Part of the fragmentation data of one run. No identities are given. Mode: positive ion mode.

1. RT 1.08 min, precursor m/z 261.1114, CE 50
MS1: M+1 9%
62.8921 84
65.0915 81
67.9879 100
121.9185 82
191.0563 84

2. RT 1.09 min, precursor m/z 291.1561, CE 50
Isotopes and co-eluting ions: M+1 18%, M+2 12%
103.5733 81
108.5353 82
124.3936 81
164.1739 84
291.1584 100

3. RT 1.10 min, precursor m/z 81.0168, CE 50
63.0064 11
65.9934 22
81.0170 100

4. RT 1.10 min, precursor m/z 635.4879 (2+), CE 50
255.4786 92
516.5460 100
717.7379 91

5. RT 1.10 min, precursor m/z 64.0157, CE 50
62.2947 100

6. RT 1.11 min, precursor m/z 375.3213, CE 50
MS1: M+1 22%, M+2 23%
51.5494 94
82.0648 100
131.1377 99
228.4202 98
238.6681 92

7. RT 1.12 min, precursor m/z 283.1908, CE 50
64.5190 80
89.0600 100
176.1321 93

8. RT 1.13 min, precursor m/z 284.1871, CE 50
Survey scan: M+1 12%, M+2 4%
106.1087 78
133.0872 100
156.9548 84
198.1053 84

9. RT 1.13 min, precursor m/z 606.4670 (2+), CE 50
132.0691 98
238.5577 100

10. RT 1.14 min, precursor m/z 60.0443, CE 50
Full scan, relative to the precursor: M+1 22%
42.0337 2
43.0178 36
60.0443 100

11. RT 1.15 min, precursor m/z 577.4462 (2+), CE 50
172.8447 93
173.9478 100
175.4701 83
233.7794 84
236.8732 84
245.6792 84
367.4719 92

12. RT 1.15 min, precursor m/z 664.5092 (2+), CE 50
177.1331 29
224.9601 31
244.1979 31
252.0984 29
327.0779 77
384.1425 37
391.9661 39
440.2072 74
440.4618 30
496.2698 100
552.3307 52

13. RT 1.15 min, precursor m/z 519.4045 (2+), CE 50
144.5383 100
144.5520 80
156.8506 86
199.5602 81
589.9001 90

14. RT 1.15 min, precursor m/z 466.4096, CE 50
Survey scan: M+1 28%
89.0596 100
128.4109 62
151.9657 60
164.5496 56
215.2689 62

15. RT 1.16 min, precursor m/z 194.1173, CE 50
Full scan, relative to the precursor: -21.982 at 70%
58.0652 36
107.0491 26
135.0443 100
177.0268 13
194.1177 56

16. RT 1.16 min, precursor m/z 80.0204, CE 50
62.0138 42
63.9978 92
64.9972 55
65.0012 75
69.0999 24
80.0204 100

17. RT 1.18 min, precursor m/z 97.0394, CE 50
69.0447 25
97.0396 100

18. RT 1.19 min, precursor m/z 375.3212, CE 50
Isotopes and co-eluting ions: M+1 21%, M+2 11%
72.1569 100
156.0261 92

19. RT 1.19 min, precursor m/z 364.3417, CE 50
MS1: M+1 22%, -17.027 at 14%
55.8963 100
62.8806 93
88.6964 86
101.5127 82
169.5265 92

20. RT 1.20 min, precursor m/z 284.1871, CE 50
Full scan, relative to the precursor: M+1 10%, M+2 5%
69.3524 94
100.9993 99
197.8084 100

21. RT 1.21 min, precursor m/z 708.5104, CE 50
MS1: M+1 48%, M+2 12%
251.0468 20
327.0777 95
383.1393 73
439.2047 70
495.2654 100
551.3312 84
561.8741 8
607.3943 38

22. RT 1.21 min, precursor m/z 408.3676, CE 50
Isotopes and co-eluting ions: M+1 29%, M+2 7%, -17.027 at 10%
55.2629 88
94.3478 92
122.7350 83
206.0863 100

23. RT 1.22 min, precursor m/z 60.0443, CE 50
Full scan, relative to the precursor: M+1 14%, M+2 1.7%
42.0338 1
43.0178 38
60.0443 100

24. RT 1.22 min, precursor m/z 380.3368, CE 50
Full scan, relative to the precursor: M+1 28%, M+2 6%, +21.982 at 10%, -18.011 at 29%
60.4258 91
74.1046 92
95.2234 89
101.2212 81
127.7963 84
268.6971 100

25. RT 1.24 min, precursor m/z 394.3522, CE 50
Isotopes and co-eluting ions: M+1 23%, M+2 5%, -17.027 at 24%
59.0020 90
59.9408 85
66.3764 85
71.6533 81
121.4880 86
135.2267 85
148.7972 91
176.5311 100
182.9376 92

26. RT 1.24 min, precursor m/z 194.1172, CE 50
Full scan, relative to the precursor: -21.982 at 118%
56.0638 28
58.9328 23
135.0443 100
194.1167 77

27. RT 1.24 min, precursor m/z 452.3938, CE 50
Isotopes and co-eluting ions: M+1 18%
59.5473 51
65.6055 48
72.3178 51
74.2541 48
76.1449 49
89.0597 100
90.8076 58
105.0963 47
185.5533 54

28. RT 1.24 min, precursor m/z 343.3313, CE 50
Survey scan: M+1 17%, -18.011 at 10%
119.2138 100
163.9205 99

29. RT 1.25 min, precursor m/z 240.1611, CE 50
50.5590 78
70.7899 90
89.0600 100
108.4512 93
111.8725 82
118.2167 82
145.3943 76
146.9008 97

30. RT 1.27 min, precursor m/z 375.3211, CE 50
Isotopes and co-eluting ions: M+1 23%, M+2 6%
53.3103 75
74.3093 89
182.4065 83
281.6514 100
373.0059 88

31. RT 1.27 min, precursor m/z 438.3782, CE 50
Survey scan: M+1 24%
89.0599 100
135.0841 34
172.6427 33
236.1262 31

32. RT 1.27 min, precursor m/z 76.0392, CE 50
57.4799 57
76.0395 100

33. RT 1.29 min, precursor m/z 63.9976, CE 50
43.1952 100
43.9659 97

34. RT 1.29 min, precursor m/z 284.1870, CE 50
74.8879 81
149.1936 100
255.9742 83

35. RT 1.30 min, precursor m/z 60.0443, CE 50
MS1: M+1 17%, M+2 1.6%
42.0338 1
43.0178 32
60.0443 100

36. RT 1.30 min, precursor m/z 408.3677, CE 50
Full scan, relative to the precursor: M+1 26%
89.0597 85
215.1480 92
220.2518 82
270.2667 100

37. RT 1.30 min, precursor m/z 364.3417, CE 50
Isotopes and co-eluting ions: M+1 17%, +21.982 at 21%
63.8480 92
65.8151 96
71.1487 100
75.7086 85
107.7261 90
155.0785 89

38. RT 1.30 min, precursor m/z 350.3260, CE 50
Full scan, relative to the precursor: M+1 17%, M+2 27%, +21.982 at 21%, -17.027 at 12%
71.7000 100
94.9811 81
111.6097 75
133.3537 82
197.0662 89

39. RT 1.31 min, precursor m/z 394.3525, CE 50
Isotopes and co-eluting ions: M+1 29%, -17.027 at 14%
61.3796 66
79.9767 79
89.0602 79
135.4313 66
166.2277 67
211.2886 91
394.3528 100

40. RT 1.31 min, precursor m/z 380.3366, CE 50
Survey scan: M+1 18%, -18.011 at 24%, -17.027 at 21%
56.8321 83
68.5477 80
72.4143 79
73.6193 85
98.8062 86
158.1484 86
289.1705 93
342.7686 100

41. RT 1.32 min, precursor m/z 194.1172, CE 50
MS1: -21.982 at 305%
56.7243 41
56.8367 38
58.3684 40
128.4832 38
135.0441 100
169.5622 41
194.1171 63

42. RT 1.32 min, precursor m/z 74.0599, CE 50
46.0651 100
74.0600 8

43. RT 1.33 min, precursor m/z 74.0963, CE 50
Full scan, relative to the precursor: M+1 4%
46.0651 9
74.0964 100

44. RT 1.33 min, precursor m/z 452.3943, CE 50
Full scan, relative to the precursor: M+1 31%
53.5157 49
61.3200 41
69.6728 43
89.0599 100
149.0500 41
164.2790 42
312.4688 50

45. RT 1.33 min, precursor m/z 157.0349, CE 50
51.1002 91
53.6236 99
56.4050 100
68.1954 80
71.3586 84
86.5419 90
130.8435 99
132.2707 96
153.4517 96

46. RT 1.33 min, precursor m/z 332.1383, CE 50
58.0651 38
91.0541 100
240.2685 23

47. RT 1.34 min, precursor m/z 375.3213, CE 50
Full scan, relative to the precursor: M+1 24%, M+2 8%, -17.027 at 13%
50.5638 91
91.1920 100
136.2594 83
149.2251 87
164.5860 83
189.9680 86
227.9891 81
235.7249 85

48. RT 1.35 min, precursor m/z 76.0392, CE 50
76.0398 100

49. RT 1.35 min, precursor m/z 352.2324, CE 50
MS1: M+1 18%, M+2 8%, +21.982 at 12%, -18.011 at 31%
53.8118 83
59.9588 98
63.7409 95
125.0101 100
172.3844 90

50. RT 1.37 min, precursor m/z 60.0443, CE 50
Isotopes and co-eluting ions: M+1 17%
42.0337 1
43.0178 38
60.0443 100

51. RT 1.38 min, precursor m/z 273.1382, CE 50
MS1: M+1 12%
82.0504 34
167.0725 78
180.0810 100
273.1365 89

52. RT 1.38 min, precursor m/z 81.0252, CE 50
42.0337 12
48.9905 3
63.0064 49
64.0144 15
64.9855 5
65.9935 100
69.0640 3

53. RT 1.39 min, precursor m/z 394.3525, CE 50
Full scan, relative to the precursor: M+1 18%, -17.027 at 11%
54.1589 73
68.8586 72
83.4912 82
113.9719 76
323.2570 100

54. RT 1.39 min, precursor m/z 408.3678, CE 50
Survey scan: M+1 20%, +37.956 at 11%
56.2651 100
60.3817 70
205.4077 76

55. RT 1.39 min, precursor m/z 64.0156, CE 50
40.4828 98
41.5898 96
49.7034 100
59.2588 92

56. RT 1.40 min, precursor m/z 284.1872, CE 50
59.8955 32
63.0373 34
85.0730 31
89.0599 100
133.0861 46
239.1496 37
282.1773 32

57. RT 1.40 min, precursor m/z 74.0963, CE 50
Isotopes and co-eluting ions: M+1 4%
46.0651 10
74.0964 100

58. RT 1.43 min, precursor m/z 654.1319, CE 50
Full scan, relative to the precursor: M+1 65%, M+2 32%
130.1047 46
542.5069 50
560.1516 49
654.1368 100

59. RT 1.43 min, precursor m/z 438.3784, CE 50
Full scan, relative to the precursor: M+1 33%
58.7275 27
62.2109 26
71.3078 30
89.0597 100
133.0865 38
389.5947 31

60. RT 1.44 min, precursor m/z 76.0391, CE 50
42.8688 48
76.0395 100

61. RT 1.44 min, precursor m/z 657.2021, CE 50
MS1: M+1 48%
85.5616 97
121.0619 92
138.2118 99
145.6095 100
176.9186 100
207.0177 96

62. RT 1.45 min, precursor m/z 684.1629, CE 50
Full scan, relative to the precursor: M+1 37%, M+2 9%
73.0467 42
87.9606 23
167.2010 26
498.1503 25
521.1417 100
523.3819 23
594.1690 75

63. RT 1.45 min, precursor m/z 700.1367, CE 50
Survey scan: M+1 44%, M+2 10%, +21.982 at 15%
75.5189 57
498.1458 73
558.1741 100

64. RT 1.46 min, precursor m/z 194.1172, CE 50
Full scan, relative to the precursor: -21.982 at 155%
58.0653 33
133.8640 26
135.0442 100
138.9347 23
194.1181 49

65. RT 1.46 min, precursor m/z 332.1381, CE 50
58.0650 38
91.0541 100
240.2686 24

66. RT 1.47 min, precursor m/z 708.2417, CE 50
134.9062 10
251.0471 14
327.0777 64
383.1416 43
439.2038 43
460.5542 11
495.2647 79
551.3290 100
607.3909 32

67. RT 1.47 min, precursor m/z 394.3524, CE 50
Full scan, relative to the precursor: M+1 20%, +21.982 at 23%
56.0571 78
79.7041 65
84.4629 62
89.0599 100
96.8582 68
123.3686 79

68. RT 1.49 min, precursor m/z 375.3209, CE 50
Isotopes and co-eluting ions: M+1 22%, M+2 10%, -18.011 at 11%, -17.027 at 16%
65.5213 87
65.9788 76
73.5730 83
90.9838 77
99.8153 100
171.1949 81

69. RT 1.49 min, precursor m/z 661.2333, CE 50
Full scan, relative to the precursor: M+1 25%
483.1296 27
485.1400 24
497.1424 32
498.1497 74
557.1621 75
612.2505 22
616.1710 100

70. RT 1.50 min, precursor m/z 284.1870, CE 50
89.0602 100
133.0859 100
279.8655 78

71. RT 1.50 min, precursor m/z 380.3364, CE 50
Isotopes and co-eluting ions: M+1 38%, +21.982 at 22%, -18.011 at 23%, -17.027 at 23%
65.5812 61
89.0599 100
99.0441 65
108.5209 63
122.7262 77
124.7062 63
138.0520 61

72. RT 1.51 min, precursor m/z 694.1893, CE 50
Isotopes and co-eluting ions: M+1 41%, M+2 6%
468.1014 4
482.1186 5
483.1269 10
497.1418 33
498.1498 49
557.1629 64
616.1757 100
657.2013 3

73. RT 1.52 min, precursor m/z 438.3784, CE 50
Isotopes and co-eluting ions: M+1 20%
70.2941 37
77.8240 36
89.0597 100
91.3915 34
140.3970 34
167.1823 45
251.5509 36

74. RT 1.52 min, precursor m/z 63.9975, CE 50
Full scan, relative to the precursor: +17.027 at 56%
40.4407 82
41.1220 90
41.5066 87
41.7478 85
42.8051 100
46.5598 91
47.4596 88
47.5624 94
48.1571 95
54.3369 92
56.5943 83
57.0382 85
58.6253 90
60.8477 89

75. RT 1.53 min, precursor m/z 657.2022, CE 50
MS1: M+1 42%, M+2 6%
83.8164 49
113.4570 41
144.7811 58
148.4059 43
166.4875 40
192.8728 45
228.4407 39
557.1656 63
616.1761 100

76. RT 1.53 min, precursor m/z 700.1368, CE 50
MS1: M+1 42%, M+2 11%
78.9890 48
98.9312 49
102.0959 59
255.8265 60
498.1495 86
520.1608 66
537.1256 55
558.1679 78
610.1484 100

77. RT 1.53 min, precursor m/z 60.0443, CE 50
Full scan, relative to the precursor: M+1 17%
42.0338 1
43.0178 36
60.0443 100

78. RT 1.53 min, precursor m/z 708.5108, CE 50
135.0536 19
327.0779 39
383.1387 37
409.7550 22
439.2030 45
495.2658 100
551.3281 61
607.3898 59

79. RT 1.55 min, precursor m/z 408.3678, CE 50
75.0975 100
89.0599 97
100.0363 90
216.2418 92

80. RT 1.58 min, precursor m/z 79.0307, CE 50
42.0338 16
46.9949 4
61.0106 55
62.0184 13
62.9899 4
63.9977 100

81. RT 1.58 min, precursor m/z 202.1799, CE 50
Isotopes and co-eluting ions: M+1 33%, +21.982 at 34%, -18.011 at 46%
56.0611 60
86.0524 59
118.1452 59
202.1812 100

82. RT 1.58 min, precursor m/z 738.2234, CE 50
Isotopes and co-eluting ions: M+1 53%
138.2645 96
146.3243 88
158.6939 88
302.9885 99
591.4625 100
627.3452 98

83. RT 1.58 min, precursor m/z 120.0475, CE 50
46.0871 79
49.7347 100
53.3686 76
70.5139 76
93.1101 83
108.5578 77

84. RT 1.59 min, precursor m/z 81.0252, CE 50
42.0338 13
48.9907 3
61.0106 3
63.0065 48
64.0143 12
64.9855 3
65.9935 100

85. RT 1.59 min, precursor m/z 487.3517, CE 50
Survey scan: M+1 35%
56.0529 78
159.9279 94
173.0600 78
346.3299 100

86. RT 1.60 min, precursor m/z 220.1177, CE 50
315.0261 69
468.9712 81
1254.5504 87
3072.9678 100

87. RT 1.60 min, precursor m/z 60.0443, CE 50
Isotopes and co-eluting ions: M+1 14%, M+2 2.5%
42.0339 1
43.0178 37
60.0444 100

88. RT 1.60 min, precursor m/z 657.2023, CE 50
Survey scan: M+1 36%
88.9070 100
281.2296 73
409.7834 92
655.0072 75

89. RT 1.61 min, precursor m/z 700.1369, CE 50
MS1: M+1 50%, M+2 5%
87.2498 53
202.4357 54
223.3964 64
256.9576 53
498.1483 78
610.1390 100

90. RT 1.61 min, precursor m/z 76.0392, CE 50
57.2320 63
71.4093 57
76.0393 100

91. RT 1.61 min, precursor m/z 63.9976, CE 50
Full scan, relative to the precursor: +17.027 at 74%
40.9471 86
45.7717 100
48.0683 87
50.5758 88
51.7100 89
52.3133 82
53.1064 94
56.0794 94
57.3409 85
58.0966 88
58.6299 82
58.6756 84
59.3475 82
59.9214 88

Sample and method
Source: Homo sapiens (uninfected)
Acquired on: Thermo Orbitrap Exploris 240
Dose: 41 µM
Time: 12 h
Health: uninfected
Material: red blood cells
Sample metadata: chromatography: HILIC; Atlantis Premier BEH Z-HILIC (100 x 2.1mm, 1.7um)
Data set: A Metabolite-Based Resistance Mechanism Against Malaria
